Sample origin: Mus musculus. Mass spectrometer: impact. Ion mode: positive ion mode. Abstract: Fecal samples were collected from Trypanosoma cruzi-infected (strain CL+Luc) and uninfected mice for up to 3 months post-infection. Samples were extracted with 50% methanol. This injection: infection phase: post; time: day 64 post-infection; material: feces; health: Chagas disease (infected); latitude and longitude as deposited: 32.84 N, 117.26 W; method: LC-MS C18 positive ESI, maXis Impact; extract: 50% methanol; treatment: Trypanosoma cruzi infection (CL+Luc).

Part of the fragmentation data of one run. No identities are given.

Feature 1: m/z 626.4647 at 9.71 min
[87.050,31]
[99.086,29]
[115.081,31]
[117.096,100]
[133.090,27]
[157.127,38]
[175.137,76]
[177.117,32]
[233.178,34]
[313.201,38]
[331.211,26]
[333.191,26]
[371.244,27]
[389.253,78]
[391.235,38]
[409.269,26]
[410.261,31]
[439.282,29]
[447.294,90]
[449.274,38]
[468.302,31]
[505.335,79]
[507.314,39]
[563.377,67]
[565.360,33]
[621.419,64]
[623.400,49]
[624.410,38]

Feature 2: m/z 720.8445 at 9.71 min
[87.049,25]
[89.065,27]
[99.086,43]
[115.080,41]
[117.096,100]
[133.091,51]
[144.082,22]
[157.126,29]
[166.095,19]
[175.136,69]
[177.118,29]
[233.179,39]
[375.228,18]
[389.253,29]
[433.269,20]
[437.241,24]
[447.294,35]
[491.313,31]
[505.335,41]
[549.356,22]
[563.379,34]
[607.402,23]
[621.418,28]
[665.440,23]
[679.461,34]
[717.141,37]
[717.471,48]
[717.808,31]

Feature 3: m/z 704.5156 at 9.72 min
[87.050,32]
[89.065,38]
[99.086,49]
[115.080,40]
[117.096,100]
[133.090,68]
[157.126,43]
[175.137,80]
[177.117,33]
[233.179,45]
[389.253,22]
[419.264,27]
[447.291,31]
[477.304,24]
[505.330,34]
[535.346,19]
[563.374,26]
[593.392,23]
[621.420,22]
[623.394,19]
[637.414,20]
[667.428,20]
[679.463,19]
[681.441,21]
[695.455,29]
[702.130,51]
[702.463,44]
[702.798,41]

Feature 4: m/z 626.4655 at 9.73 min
[99.086,28]
[115.081,36]
[117.096,88]
[157.127,29]
[175.137,62]
[233.180,36]
[313.202,37]
[331.212,30]
[333.192,24]
[380.249,24]
[381.238,27]
[389.254,74]
[391.234,51]
[409.271,24]
[410.260,28]
[447.296,100]
[448.299,26]
[449.275,41]
[468.300,29]
[505.337,77]
[507.319,39]
[563.378,59]
[565.360,36]
[621.418,63]
[623.402,49]
[624.081,48]
[624.412,69]
[624.751,40]

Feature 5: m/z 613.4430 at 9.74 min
[89.066,27]
[99.086,32]
[115.080,34]
[117.096,96]
[133.091,29]
[157.126,37]
[175.138,75]
[186.129,29]
[233.179,46]
[313.203,39]
[331.214,28]
[347.207,29]
[388.249,31]
[389.254,89]
[405.249,57]
[417.267,36]
[433.279,29]
[446.289,40]
[447.294,100]
[448.299,28]
[463.291,57]
[475.309,34]
[491.323,25]
[505.339,94]
[506.342,26]
[521.332,40]
[563.379,65]
[579.373,39]

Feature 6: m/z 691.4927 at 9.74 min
[87.050,32]
[89.065,34]
[99.086,49]
[115.080,46]
[117.096,100]
[133.091,52]
[157.127,46]
[175.137,71]
[177.117,38]
[233.179,42]
[391.233,24]
[405.248,25]
[419.265,32]
[435.257,25]
[447.293,32]
[477.308,32]
[505.337,35]
[535.347,24]
[563.375,25]
[579.373,24]
[593.386,31]
[609.383,26]
[637.415,36]
[651.430,32]
[667.426,25]
[681.442,29]
[688.124,27]
[688.459,46]

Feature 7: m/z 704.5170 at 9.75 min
[87.050,24]
[89.066,26]
[99.086,44]
[115.081,33]
[117.096,100]
[133.091,39]
[157.128,47]
[175.138,77]
[177.116,36]
[233.179,42]
[389.252,36]
[393.213,36]
[411.253,22]
[447.292,46]
[469.291,22]
[491.319,23]
[498.309,21]
[505.335,49]
[563.375,42]
[567.334,24]
[621.421,41]
[625.380,22]
[679.462,44]
[683.418,26]
[697.437,21]
[702.130,83]
[702.464,78]
[702.798,58]

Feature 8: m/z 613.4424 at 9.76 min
[87.049,25]
[99.086,20]
[115.080,26]
[117.096,84]
[133.091,28]
[157.126,33]
[175.137,46]
[233.179,31]
[313.202,38]
[331.213,27]
[347.207,33]
[371.243,23]
[380.248,23]
[388.248,21]
[389.254,92]
[405.248,47]
[417.266,31]
[446.287,28]
[447.295,100]
[448.298,23]
[463.289,32]
[475.307,22]
[504.327,28]
[505.337,97]
[506.342,22]
[521.332,32]
[563.378,70]
[579.373,44]

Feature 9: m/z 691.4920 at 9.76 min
[87.050,34]
[89.065,25]
[99.086,40]
[108.091,21]
[115.080,38]
[117.096,100]
[133.091,57]
[157.127,40]
[175.137,71]
[177.117,39]
[233.179,41]
[349.187,22]
[389.251,33]
[419.265,25]
[433.282,27]
[447.292,42]
[477.305,23]
[491.322,27]
[505.334,44]
[549.363,21]
[563.374,35]
[593.387,23]
[621.418,37]
[665.445,26]
[679.460,29]
[681.443,21]
[688.127,34]
[688.458,33]

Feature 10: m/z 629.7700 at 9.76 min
[99.085,23]
[117.095,53]
[157.126,30]
[175.138,47]
[186.129,21]
[233.179,25]
[313.202,35]
[331.214,32]
[333.192,21]
[371.241,28]
[380.247,21]
[381.241,27]
[389.254,82]
[391.235,36]
[410.262,28]
[438.290,21]
[439.284,37]
[447.296,100]
[448.298,26]
[449.276,36]
[468.302,40]
[497.321,26]
[505.336,81]
[507.315,30]
[563.380,67]
[565.359,39]
[621.422,55]
[623.402,43]

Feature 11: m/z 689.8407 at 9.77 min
[87.050,24]
[89.065,26]
[99.086,30]
[115.081,33]
[117.096,100]
[133.091,45]
[157.126,33]
[175.138,68]
[177.116,23]
[233.178,38]
[313.204,20]
[349.187,28]
[389.253,39]
[418.258,22]
[433.277,20]
[447.292,54]
[491.320,22]
[505.328,43]
[535.345,18]
[549.363,19]
[563.373,43]
[621.415,37]
[639.398,24]
[665.444,21]
[679.460,31]
[687.454,51]
[687.787,64]
[688.123,49]

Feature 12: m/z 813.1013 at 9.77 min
[99.086,30]
[115.081,23]
[117.096,96]
[157.108,38]
[157.127,48]
[175.137,100]
[186.128,59]
[215.151,28]
[233.178,56]
[244.170,18]
[291.221,22]
[313.203,20]
[331.212,22]
[389.254,78]
[447.296,92]
[448.298,24]
[505.337,95]
[506.342,26]
[563.380,92]
[564.381,30]
[621.420,80]
[622.423,32]
[679.462,71]
[680.465,29]
[737.505,62]
[738.506,23]
[795.546,46]
[796.552,20]

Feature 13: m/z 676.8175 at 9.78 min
[87.050,39]
[89.065,30]
[99.085,49]
[115.080,43]
[117.096,100]
[133.091,56]
[157.127,44]
[175.138,78]
[177.117,34]
[233.178,44]
[361.222,30]
[389.253,32]
[419.264,27]
[433.278,26]
[447.296,45]
[463.291,29]
[477.308,28]
[491.321,30]
[505.337,34]
[535.346,31]
[563.377,34]
[593.389,28]
[621.421,32]
[637.417,29]
[651.430,34]
[665.447,24]
[673.449,26]
[673.782,34]

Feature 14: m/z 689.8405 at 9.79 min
[87.050,30]
[89.065,28]
[99.086,38]
[115.081,32]
[117.096,100]
[133.091,54]
[157.126,41]
[175.137,81]
[177.117,29]
[233.179,43]
[331.209,28]
[349.187,41]
[371.243,23]
[389.252,57]
[407.229,24]
[418.258,24]
[447.292,77]
[465.269,24]
[505.334,66]
[523.312,26]
[563.376,58]
[581.353,30]
[621.419,58]
[639.395,30]
[679.462,52]
[687.453,97]
[687.789,82]
[688.125,65]

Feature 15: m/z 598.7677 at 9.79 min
[87.050,29]
[115.079,23]
[117.096,70]
[157.110,25]
[157.126,32]
[175.138,45]
[233.180,33]
[313.201,36]
[331.213,36]
[361.223,33]
[371.241,22]
[380.249,23]
[389.254,84]
[395.257,36]
[409.271,25]
[419.264,49]
[424.275,45]
[438.290,25]
[447.296,100]
[448.299,29]
[453.298,33]
[477.306,44]
[482.317,40]
[505.338,85]
[511.339,22]
[535.348,44]
[563.380,66]
[593.389,58]

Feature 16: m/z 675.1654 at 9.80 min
[87.050,28]
[89.065,28]
[99.086,42]
[115.080,43]
[117.096,100]
[133.091,53]
[157.127,44]
[175.137,64]
[177.117,26]
[233.178,41]
[363.202,22]
[389.254,42]
[419.265,24]
[433.279,26]
[447.296,51]
[454.287,22]
[477.305,26]
[491.322,23]
[505.338,46]
[549.363,26]
[563.378,34]
[595.372,23]
[621.421,41]
[653.410,31]
[665.447,25]
[672.779,35]
[673.111,52]
[673.449,52]

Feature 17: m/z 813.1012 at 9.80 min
[99.086,28]
[115.081,33]
[117.096,93]
[157.110,37]
[157.126,41]
[175.137,86]
[186.129,42]
[215.150,27]
[233.178,53]
[313.203,23]
[331.213,28]
[389.254,69]
[447.296,100]
[448.299,22]
[505.337,95]
[506.339,29]
[563.378,78]
[564.382,27]
[621.419,82]
[622.423,25]
[679.463,70]
[680.469,29]
[737.504,56]
[738.510,23]
[756.171,30]
[756.502,40]
[756.837,28]
[795.546,38]

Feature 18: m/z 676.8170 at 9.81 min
[87.049,27]
[89.065,25]
[99.086,41]
[115.080,35]
[117.096,100]
[133.090,45]
[157.127,46]
[175.137,73]
[177.118,31]
[233.179,37]
[313.202,22]
[363.201,30]
[389.254,56]
[421.245,30]
[425.267,25]
[433.280,24]
[447.295,68]
[454.288,24]
[479.286,23]
[491.319,24]
[505.336,59]
[537.326,23]
[549.361,23]
[563.379,60]
[595.369,30]
[621.422,52]
[653.412,32]
[673.446,29]

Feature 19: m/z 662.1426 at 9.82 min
[87.049,36]
[99.086,37]
[115.080,40]
[117.096,100]
[133.090,35]
[157.127,50]
[175.137,77]
[233.179,38]
[375.238,24]
[389.254,43]
[405.248,29]
[419.265,40]
[433.277,29]
[447.295,56]
[477.306,37]
[491.321,25]
[505.337,37]
[521.332,26]
[535.347,29]
[563.378,43]
[579.373,28]
[593.392,28]
[607.402,27]
[621.417,28]
[637.417,30]
[651.431,34]
[658.776,34]
[659.106,32]

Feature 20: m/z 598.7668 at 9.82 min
[115.080,24]
[117.096,66]
[157.127,29]
[175.138,49]
[186.129,24]
[233.179,27]
[313.203,35]
[331.211,35]
[361.222,30]
[371.243,24]
[389.254,91]
[395.253,29]
[409.270,19]
[419.266,38]
[424.278,28]
[438.290,22]
[447.296,100]
[448.299,28]
[453.300,36]
[477.305,50]
[482.316,30]
[482.820,24]
[505.336,68]
[506.337,19]
[511.335,22]
[535.348,42]
[563.376,65]
[593.390,54]

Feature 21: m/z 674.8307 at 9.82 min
[87.050,28]
[99.085,32]
[115.080,29]
[117.096,100]
[133.091,39]
[157.128,38]
[175.137,69]
[233.179,37]
[313.202,25]
[331.212,21]
[363.202,26]
[389.254,54]
[421.245,27]
[425.266,21]
[447.296,63]
[454.286,21]
[479.285,20]
[483.307,29]
[505.338,58]
[512.329,24]
[537.327,23]
[549.363,19]
[563.378,53]
[595.370,31]
[621.419,38]
[653.409,33]
[672.776,61]
[673.112,75]

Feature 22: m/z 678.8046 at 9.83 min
[99.086,32]
[117.096,100]
[133.091,43]
[157.126,37]
[175.137,72]
[233.178,40]
[313.202,36]
[363.201,42]
[371.243,30]
[380.249,32]
[389.252,95]
[396.245,34]
[409.271,33]
[421.242,32]
[425.265,47]
[433.280,30]
[447.296,95]
[448.299,33]
[454.288,48]
[483.305,45]
[505.337,94]
[512.328,39]
[541.350,35]
[563.377,71]
[595.369,32]
[621.421,71]
[622.424,30]
[653.410,48]

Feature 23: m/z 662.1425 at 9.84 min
[87.050,30]
[89.065,25]
[99.085,32]
[115.080,39]
[117.096,100]
[133.090,40]
[151.089,22]
[157.127,41]
[175.137,67]
[233.179,34]
[313.201,21]
[319.175,22]
[377.217,27]
[389.252,54]
[432.272,26]
[433.277,33]
[435.259,29]
[447.295,67]
[461.291,27]
[490.314,23]
[491.319,26]
[493.301,30]
[505.337,60]
[551.343,25]
[563.378,49]
[609.383,31]
[621.420,48]
[659.103,21]

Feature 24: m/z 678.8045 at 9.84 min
[99.085,30]
[115.080,32]
[117.096,75]
[133.090,34]
[157.126,34]
[175.138,66]
[177.117,30]
[186.128,30]
[233.179,37]
[313.202,32]
[363.201,41]
[371.243,35]
[389.254,88]
[396.242,36]
[409.268,30]
[421.242,31]
[425.264,42]
[438.289,31]
[447.294,100]
[454.286,42]
[483.305,44]
[505.336,85]
[512.326,36]
[541.348,36]
[563.379,69]
[595.368,39]
[621.420,61]
[653.409,43]

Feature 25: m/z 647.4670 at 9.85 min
[87.050,28]
[89.065,25]
[99.085,33]
[115.080,40]
[117.096,100]
[133.091,32]
[157.127,52]
[175.137,68]
[233.179,40]
[389.254,45]
[419.263,43]
[433.278,27]
[447.295,53]
[449.276,30]
[463.289,25]
[477.305,42]
[491.320,29]
[505.337,38]
[507.314,26]
[535.347,36]
[563.378,42]
[565.361,26]
[593.386,32]
[607.408,26]
[621.416,38]
[623.399,28]
[644.097,34]
[644.432,48]

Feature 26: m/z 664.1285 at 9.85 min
[87.049,30]
[99.085,43]
[115.080,31]
[117.096,100]
[133.090,42]
[151.090,33]
[157.126,43]
[175.137,65]
[233.178,43]
[313.201,33]
[374.231,30]
[377.217,38]
[389.253,82]
[403.252,50]
[409.270,41]
[432.272,45]
[433.279,31]
[435.258,38]
[447.293,100]
[461.291,59]
[490.314,50]
[505.336,84]
[519.335,37]
[548.356,32]
[551.341,32]
[563.378,65]
[609.382,42]
[621.421,67]

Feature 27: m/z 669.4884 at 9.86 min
[87.050,22]
[89.065,20]
[99.086,37]
[108.091,19]
[115.080,46]
[117.096,86]
[133.091,40]
[137.111,16]
[157.127,46]
[175.137,100]
[177.117,24]
[186.130,22]
[233.179,41]
[283.177,18]
[363.202,16]
[389.251,42]
[421.243,26]
[447.295,53]
[483.305,19]
[505.337,45]
[537.326,16]
[563.377,32]
[595.368,22]
[621.419,29]
[648.771,25]
[649.104,19]
[649.445,25]
[653.411,24]

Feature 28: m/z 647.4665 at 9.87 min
[87.050,36]
[89.065,25]
[99.086,39]
[108.091,25]
[115.080,37]
[117.096,100]
[133.091,33]
[157.126,42]
[175.137,68]
[233.179,43]
[375.238,26]
[389.254,67]
[391.232,42]
[433.279,35]
[439.280,32]
[447.295,82]
[449.274,33]
[468.303,29]
[491.317,27]
[505.337,74]
[507.317,26]
[549.361,27]
[563.379,58]
[565.356,32]
[607.407,27]
[621.415,49]
[623.400,38]
[644.432,27]

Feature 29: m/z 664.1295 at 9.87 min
[99.085,43]
[117.096,79]
[133.091,48]
[151.090,37]
[175.137,66]
[233.178,38]
[313.202,34]
[319.176,36]
[374.232,40]
[377.217,46]
[380.248,36]
[389.254,90]
[403.251,55]
[409.270,35]
[432.273,57]
[433.279,35]
[435.260,36]
[447.294,97]
[461.294,62]
[490.315,51]
[490.817,34]
[493.301,39]
[505.335,100]
[519.335,44]
[548.355,34]
[563.378,75]
[609.383,47]
[621.420,67]

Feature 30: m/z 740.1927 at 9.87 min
[87.049,27]
[89.065,21]
[99.086,41]
[115.080,29]
[117.096,100]
[133.090,47]
[144.083,16]
[157.127,35]
[175.137,62]
[177.118,27]
[233.179,38]
[389.257,20]
[419.261,17]
[433.275,18]
[447.294,21]
[477.306,16]
[505.337,20]
[563.374,19]
[621.422,16]
[651.429,16]
[679.461,17]
[681.439,16]
[695.457,20]
[709.469,16]
[736.487,29]
[736.820,36]
[737.156,22]
[737.495,31]

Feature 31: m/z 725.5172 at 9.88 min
[87.049,28]
[89.066,27]
[99.086,37]
[115.080,36]
[117.096,100]
[133.091,60]
[157.128,41]
[175.137,82]
[177.117,28]
[233.180,35]
[405.247,23]
[410.260,21]
[419.264,21]
[449.276,23]
[463.290,26]
[477.304,21]
[579.373,28]
[593.388,23]
[623.403,22]
[637.415,21]
[667.423,22]
[681.440,22]
[695.458,28]
[709.472,23]
[711.451,20]
[722.148,34]
[722.481,38]
[722.815,25]

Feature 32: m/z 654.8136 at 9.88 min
[87.049,34]
[99.086,29]
[108.090,18]
[115.080,44]
[117.096,100]
[133.090,24]
[157.127,48]
[175.137,86]
[177.116,19]
[233.178,38]
[291.219,16]
[313.202,15]
[319.177,19]
[331.214,20]
[377.216,28]
[380.250,18]
[389.254,48]
[435.259,27]
[447.295,64]
[461.294,19]
[493.297,18]
[505.336,51]
[551.340,24]
[563.379,35]
[609.386,25]
[621.421,41]
[622.426,16]
[634.427,16]

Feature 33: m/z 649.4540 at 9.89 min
[87.050,30]
[99.086,36]
[115.081,31]
[117.096,97]
[133.091,38]
[157.126,33]
[175.138,56]
[177.116,34]
[233.179,38]
[380.249,34]
[381.239,36]
[389.254,90]
[391.233,55]
[409.269,38]
[410.259,47]
[438.291,31]
[439.282,46]
[447.295,100]
[449.275,39]
[468.302,56]
[497.322,40]
[505.336,88]
[507.316,37]
[526.346,36]
[563.380,75]
[565.358,39]
[621.419,67]
[623.398,42]

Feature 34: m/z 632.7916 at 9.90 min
[87.050,39]
[99.086,40]
[108.091,35]
[115.080,47]
[117.096,100]
[157.126,52]
[175.138,69]
[233.179,54]
[313.201,29]
[375.239,28]
[389.253,66]
[405.249,43]
[417.268,32]
[419.264,28]
[433.281,33]
[446.289,33]
[447.295,91]
[463.288,46]
[491.320,28]
[504.327,34]
[505.337,77]
[521.331,40]
[549.363,33]
[563.376,60]
[579.375,41]
[621.421,53]
[629.422,28]
[629.758,47]

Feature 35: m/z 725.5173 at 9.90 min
[87.050,28]
[89.066,29]
[99.086,40]
[115.080,31]
[117.096,100]
[133.091,43]
[157.127,38]
[175.137,77]
[177.117,26]
[233.178,33]
[361.223,17]
[389.251,19]
[419.263,19]
[447.292,26]
[477.304,16]
[505.332,26]
[535.346,17]
[563.373,19]
[651.430,23]
[667.429,17]
[679.460,17]
[695.456,21]
[709.470,19]
[721.808,19]
[722.142,29]
[722.483,37]
[722.814,18]
[723.485,19]

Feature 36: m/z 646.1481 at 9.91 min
[99.086,30]
[115.080,29]
[117.096,87]
[133.090,27]
[157.127,38]
[175.138,68]
[177.116,24]
[233.178,34]
[313.202,31]
[331.211,29]
[381.239,29]
[389.254,72]
[391.233,41]
[410.260,29]
[439.283,41]
[447.295,100]
[449.273,38]
[468.303,34]
[497.322,25]
[505.337,79]
[507.316,31]
[563.379,62]
[565.358,35]
[621.419,61]
[623.402,44]
[643.425,52]
[643.760,47]
[644.097,36]

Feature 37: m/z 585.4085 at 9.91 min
[99.086,23]
[117.095,61]
[175.135,34]
[233.178,22]
[313.202,31]
[331.211,36]
[371.242,23]
[373.240,29]
[375.240,41]
[380.250,26]
[389.255,90]
[402.262,45]
[431.280,41]
[433.278,59]
[438.289,23]
[447.297,100]
[460.303,28]
[489.322,28]
[491.324,40]
[496.337,24]
[505.339,74]
[518.344,23]
[549.366,51]
[550.370,22]
[563.377,69]
[564.380,24]

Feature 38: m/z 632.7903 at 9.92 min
[87.050,23]
[99.085,26]
[108.091,23]
[115.080,31]
[117.096,84]
[133.090,26]
[157.126,33]
[175.137,74]
[233.179,35]
[313.202,26]
[347.207,29]
[388.246,28]
[389.253,81]
[405.249,50]
[417.266,30]
[433.280,23]
[446.287,37]
[447.296,100]
[448.298,23]
[463.290,51]
[475.309,29]
[504.328,25]
[505.336,85]
[506.341,23]
[521.330,42]
[563.378,69]
[579.372,47]
[621.419,65]

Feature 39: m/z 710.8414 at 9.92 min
[87.049,31]
[89.065,25]
[99.086,41]
[115.080,40]
[117.096,100]
[133.090,49]
[157.126,49]
[175.137,75]
[177.117,25]
[233.179,46]
[389.252,24]
[419.265,27]
[447.296,23]
[463.291,20]
[477.307,28]
[505.334,23]
[521.328,20]
[535.346,26]
[565.361,21]
[621.417,20]
[623.400,22]
[637.414,21]
[651.430,26]
[681.440,22]
[695.459,26]
[707.473,36]
[707.806,33]
[708.140,22]

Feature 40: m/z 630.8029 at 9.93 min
[99.086,27]
[115.080,26]
[117.096,94]
[133.091,32]
[157.126,42]
[175.137,77]
[233.179,42]
[313.201,27]
[331.211,28]
[347.206,32]
[380.250,24]
[388.247,32]
[389.253,84]
[405.249,52]
[409.270,31]
[417.267,34]
[433.279,28]
[446.287,45]
[447.296,100]
[448.300,28]
[463.291,50]
[475.309,32]
[504.329,37]
[505.336,92]
[521.331,40]
[563.378,67]
[579.371,41]
[621.421,62]

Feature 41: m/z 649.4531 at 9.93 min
[99.086,25]
[117.096,68]
[157.126,26]
[175.137,48]
[233.178,27]
[313.204,30]
[331.212,27]
[333.190,24]
[371.245,27]
[380.249,30]
[381.241,31]
[389.254,76]
[391.233,36]
[409.270,38]
[410.259,46]
[438.290,29]
[439.280,47]
[447.295,100]
[449.275,36]
[468.303,42]
[497.324,35]
[505.337,78]
[507.315,28]
[526.343,31]
[563.379,65]
[565.357,33]
[621.422,58]
[623.399,41]

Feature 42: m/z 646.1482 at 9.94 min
[99.086,21]
[115.080,26]
[117.096,53]
[157.127,20]
[175.137,41]
[233.178,25]
[313.203,18]
[331.211,19]
[333.194,18]
[381.240,18]
[389.254,49]
[391.233,30]
[409.270,20]
[410.261,24]
[439.282,27]
[447.294,54]
[449.274,29]
[468.302,25]
[505.338,56]
[507.316,23]
[563.377,46]
[565.358,24]
[621.418,39]
[623.400,34]
[643.427,88]
[643.760,100]
[644.096,51]
[644.430,33]

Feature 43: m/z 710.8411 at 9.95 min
[87.050,28]
[89.065,27]
[99.086,45]
[115.080,36]
[117.096,100]
[133.091,44]
[157.127,45]
[175.137,79]
[177.116,29]
[233.178,43]
[371.245,21]
[389.252,37]
[433.281,25]
[447.293,46]
[491.321,22]
[505.333,41]
[563.373,40]
[593.388,21]
[607.404,21]
[621.419,38]
[639.397,29]
[651.433,24]
[665.449,20]
[679.460,34]
[697.439,24]
[707.135,22]
[707.470,41]
[707.809,32]

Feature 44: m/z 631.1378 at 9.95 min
[99.086,30]
[115.080,27]
[117.096,77]
[133.091,29]
[157.126,37]
[175.137,68]
[233.178,41]
[313.202,26]
[331.213,27]
[347.208,34]
[371.243,27]
[388.247,32]
[389.254,79]
[405.248,49]
[409.269,27]
[417.267,42]
[446.289,44]
[447.295,100]
[448.300,24]
[463.290,56]
[475.309,32]
[504.328,34]
[505.337,88]
[521.331,41]
[533.349,26]
[563.380,72]
[579.373,42]
[621.421,72]

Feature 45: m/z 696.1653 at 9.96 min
[87.049,28]
[99.086,39]
[115.080,44]
[117.096,100]
[133.091,49]
[157.127,44]
[175.137,77]
[177.117,25]
[233.179,49]
[389.256,25]
[405.249,25]
[419.264,30]
[447.295,33]
[449.274,28]
[463.290,30]
[477.307,27]
[505.336,28]
[507.318,24]
[535.346,24]
[563.377,25]
[593.387,25]
[621.419,28]
[651.429,30]
[679.460,25]
[681.442,35]
[692.797,27]
[693.131,46]
[693.465,27]

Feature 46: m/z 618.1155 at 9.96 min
[87.050,30]
[99.086,25]
[115.080,28]
[117.096,82]
[157.127,35]
[175.137,47]
[233.178,30]
[313.201,23]
[331.212,24]
[361.222,41]
[371.245,24]
[389.253,65]
[395.257,26]
[409.270,23]
[419.263,46]
[424.274,31]
[447.295,100]
[448.298,25]
[453.296,33]
[453.800,25]
[477.306,50]
[482.317,22]
[505.337,81]
[506.341,24]
[511.340,22]
[535.346,46]
[563.379,65]
[593.391,49]

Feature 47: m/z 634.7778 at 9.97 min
[117.096,59]
[157.126,26]
[175.137,35]
[233.179,23]
[313.202,40]
[331.211,28]
[347.207,31]
[351.229,25]
[371.242,23]
[380.248,27]
[388.246,44]
[389.254,67]
[405.249,43]
[409.270,30]
[417.266,43]
[438.292,26]
[446.288,50]
[447.295,100]
[448.298,27]
[463.290,32]
[475.308,44]
[504.328,34]
[505.336,73]
[521.332,34]
[563.378,56]
[579.376,33]
[621.420,59]
[622.421,24]

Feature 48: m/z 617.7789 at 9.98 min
[87.050,27]
[99.086,31]
[115.080,30]
[117.096,85]
[157.127,34]
[175.137,65]
[233.178,32]
[313.201,27]
[331.213,35]
[361.224,46]
[366.234,30]
[371.244,28]
[380.250,30]
[389.254,80]
[395.255,32]
[409.270,32]
[419.264,66]
[424.274,38]
[433.277,26]
[447.295,100]
[453.296,42]
[477.306,59]
[482.318,42]
[505.338,89]
[511.337,28]
[535.345,50]
[563.378,82]
[593.389,54]

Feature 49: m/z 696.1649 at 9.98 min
[87.050,25]
[89.066,28]
[99.086,40]
[108.092,20]
[115.080,32]
[117.096,100]
[133.090,47]
[157.127,50]
[175.137,90]
[177.117,26]
[233.179,42]
[389.254,38]
[405.248,21]
[419.262,21]
[433.279,27]
[447.296,50]
[449.274,20]
[483.309,22]
[505.335,43]
[563.380,38]
[595.371,22]
[607.402,22]
[621.419,40]
[653.409,24]
[665.447,22]
[679.463,38]
[692.796,31]
[693.131,31]

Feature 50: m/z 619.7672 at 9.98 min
[115.081,29]
[117.096,70]
[157.126,26]
[175.138,54]
[233.178,30]
[313.203,31]
[331.212,30]
[361.222,42]
[366.232,26]
[371.244,32]
[380.251,27]
[389.253,75]
[395.255,40]
[409.270,29]
[419.265,57]
[424.275,35]
[447.295,100]
[448.298,23]
[453.296,42]
[477.306,50]
[482.317,35]
[505.338,74]
[506.341,26]
[511.337,30]
[535.349,49]
[540.358,25]
[563.378,66]
[593.389,49]

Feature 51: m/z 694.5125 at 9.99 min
[99.086,44]
[115.080,37]
[117.096,100]
[133.090,40]
[157.127,51]
[175.137,89]
[177.117,23]
[233.178,40]
[363.201,22]
[389.253,41]
[396.246,22]
[421.243,25]
[433.279,29]
[447.296,60]
[454.287,22]
[479.285,23]
[483.308,32]
[491.320,22]
[505.335,44]
[537.328,23]
[563.379,42]
[595.367,25]
[621.418,43]
[653.412,29]
[679.463,43]
[692.125,62]
[692.459,71]
[692.795,53]
